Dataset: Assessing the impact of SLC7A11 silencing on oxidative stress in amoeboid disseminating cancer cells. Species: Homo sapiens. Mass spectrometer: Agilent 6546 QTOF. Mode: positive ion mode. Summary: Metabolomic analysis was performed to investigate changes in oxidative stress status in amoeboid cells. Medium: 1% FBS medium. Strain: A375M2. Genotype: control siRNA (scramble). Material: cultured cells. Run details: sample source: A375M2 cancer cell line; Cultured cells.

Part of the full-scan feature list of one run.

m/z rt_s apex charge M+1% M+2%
748.804 106 2.8e3 - - -
770.787 106 2.7e3 - - -
416.836 107 4.6e3 - - -
116.948 107 3.9e3 - - -
450.821 107 3.6e3 - - -
619.755 107 3.3e3 - - -
940.762 108 3.5e3 - - -
420.855 109 6.7e3 - - -
830.736 109 4.4e3 - - -
788.752 109 4.0e3 - - -
1022.654 109 3.3e3 - - -
178.898 109 3.2e3 - - -
581.809 109 2.9e3 - - -
436.856 109 2.6e3 - - -
443.791 110 4.7e3 - - -
940.747 110 4.7e3 - - -
516.805 110 2.7e3 - - -
152.906 111 3.0e3 - - -
380.865 112 3.8e3 - - -
432.819 112 3.1e3 - - -
596.819 113 3.5e3 - - -
501.824 113 2.9e3 - - -
182.918 113 2.6e3 - - -
413.849 114 5.3e3 - - -
1000.679 114 5.1e3 - - -
228.923 114 4.8e3 - - -
509.815 114 3.3e3 - - -
846.679 115 3.4e3 - - -
924.787 115 2.6e3 - - -
818.700 116 4.8e3 - - -
808.733 116 4.5e3 - - -
225.902 116 4.0e3 - - -
616.812 116 3.8e3 - - -
818.715 116 3.1e3 - - -
338.880 116 2.9e3 - - -
824.714 117 5.5e3 - - -
550.878 117 4.5e3 - - -
388.840 117 2.8e3 - - -
413.857 118 4.1e3 - - -
590.814 118 3.7e3 - - -
748.831 118 3.4e3 - - -
1044.634 118 2.8e3 - - -
414.866 118 2.6e3 - - -
313.883 119 4.1e3 - - -
332.829 119 3.4e3 - - -
940.756 119 2.8e3 - - -
413.866 119 2.8e3 - - -
304.875 120 2.9e3 - - -
830.727 121 3.9e3 - - -
626.789 121 3.8e3 - - -
619.756 121 3.4e3 - - -
638.799 121 3.1e3 - - -
572.858 122 6.3e3 - - -
612.783 122 4.9e3 - - -
118.897 122 3.7e3 - - -
748.816 123 3.3e3 - - -
432.824 123 3.0e3 - - -
402.862 123 2.8e3 - - -
394.872 124 4.9e3 - - -
220.922 124 4.6e3 - - -
786.776 124 4.4e3 - - -
296.916 124 4.4e3 - - -
642.747 124 3.8e3 - - -
596.806 124 2.9e3 - - -
840.684 125 4.4e3 - - -
994.666 125 3.3e3 - - -
590.813 126 4.2e3 - - -
620.763 126 3.9e3 - - -
197.910 126 3.9e3 - - -
528.785 126 3.0e3 - - -
994.677 126 2.9e3 - - -
846.696 127 4.3e3 - - -
247.892 127 3.0e3 - - -
862.658 127 3.0e3 - - -
392.885 128 3.7e3 - - -
198.902 128 2.8e3 - - -
430.832 128 2.7e3 - - -
824.734 129 2.8e3 - - -
216.913 130 3.3e3 - - -
676.747 130 3.0e3 - - -
228.923 131 6.4e3 - - -
589.818 131 3.3e3 - - -
810.732 131 2.9e3 - - -
241.877 131 2.9e3 - - -
810.721 131 2.8e3 - - -
780.764 132 4.5e3 - - -
340.845 132 3.9e3 - - -
388.840 132 2.8e3 - - -
398.888 132 2.8e3 - - -
429.831 132 2.8e3 - - -
298.882 132 2.6e3 - - -
236.909 133 5.9e3 - - -
185.892 133 4.2e3 - - -
205.912 133 3.5e3 - - -
306.889 133 3.2e3 - - -
274.894 133 2.8e3 - - -
808.755 134 4.4e3 - - -
392.887 134 3.5e3 - - -
788.751 134 2.7e3 - - -
316.854 135 3.0e3 - - -
447.800 135 2.7e3 - - -
286.913 135 2.6e3 - - -
818.704 136 3.7e3 - - -
421.833 136 3.5e3 - - -
594.829 136 3.4e3 - - -
552.873 136 2.6e3 - - -
325.867 137 3.2e3 - - -
512.777 137 3.2e3 - - -
634.769 137 3.0e3 - - -
868.665 137 2.7e3 - - -
594.820 138 3.2e3 - - -
748.819 138 2.9e3 - - -
967.062 138 2.6e3 - - -
959.974 139 4.9e3 - - -
416.835 139 4.2e3 - - -
218.949 139 3.5e3 - - -
466.783 139 3.0e3 - - -
213.898 139 2.8e3 - - -
852.717 139 2.6e3 - - -
574.840 140 3.6e3 - - -
766.767 140 3.4e3 - - -
574.824 140 3.2e3 - - -
396.835 140 2.8e3 - - -
1044.645 140 2.7e3 - - -
246.945 140 2.7e3 - - -
449.809 140 2.6e3 - - -
321.872 141 6.0e3 - - -
333.851 141 3.5e3 - - -
304.874 141 3.0e3 - - -
230.899 141 2.7e3 - - -
414.866 142 2.6e3 - - -
654.777 143 4.0e3 - - -
478.807 143 3.8e3 - - -
332.827 144 4.7e3 - - -
840.677 144 4.4e3 - - -
616.812 144 3.1e3 - - -
786.766 145 5.4e3 - - -
356.883 145 3.7e3 - - -
670.743 145 3.4e3 - - -
222.904 145 3.1e3 - - -
427.826 145 3.1e3 - - -
286.913 145 2.9e3 - - -
198.962 146 5.2e3 - - -
654.767 146 5.0e3 - - -
429.827 146 2.7e3 - - -
436.821 147 4.1e3 - - -
134.922 147 3.4e3 - - -
648.753 148 7.2e3 - - -
352.351 148 2.8e3 - - -
397.886 148 2.7e3 - - -
430.825 148 2.7e3 - - -
314.878 149 5.9e3 - - -
376.908 149 4.7e3 - - -
313.884 149 4.3e3 - - -
409.853 149 4.1e3 - - -
396.828 149 4.0e3 - - -
664.727 149 3.2e3 - - -
846.704 150 3.9e3 - - -
354.858 150 3.7e3 - - -
984.719 150 3.1e3 - - -
1022.659 150 2.8e3 - - -
550.880 150 2.7e3 - - -
306.893 150 2.6e3 - - -
940.745 151 3.7e3 - - -
574.844 151 3.6e3 - - -
634.768 151 3.3e3 - - -
868.678 151 3.1e3 - - -
509.813 151 2.8e3 - - -
664.718 152 3.6e3 - - -
436.813 152 2.7e3 - - -
824.724 153 4.3e3 - - -
436.828 153 3.2e3 - - -
352.872 153 2.9e3 - - -
462.846 153 2.7e3 - - -
862.663 154 3.6e3 - - -
923.023 154 3.5e3 - - -
462.834 154 2.8e3 - - -
145.909 154 2.7e3 - - -
426.789 154 2.6e3 - - -
380.867 155 4.6e3 - - -
594.832 155 3.4e3 - - -
830.727 155 2.9e3 - - -
202.933 155 2.9e3 - - -
246.945 155 2.7e3 - - -
216.921 156 5.0e3 - - -
764.801 156 3.1e3 - - -
340.846 157 4.6e3 - - -
594.842 157 4.0e3 - - -
978.700 157 3.8e3 - - -
197.910 157 3.7e3 - - -
962.730 157 2.8e3 - - -
788.749 157 2.6e3 - - -
670.734 158 4.9e3 - - -
443.792 158 3.6e3 - - -
420.839 158 3.3e3 - - -
616.827 158 3.2e3 - - -
288.909 158 3.2e3 - - -
590.819 158 3.0e3 - - -
252.865 159 7.2e3 - - -
642.737 159 6.1e3 - - -
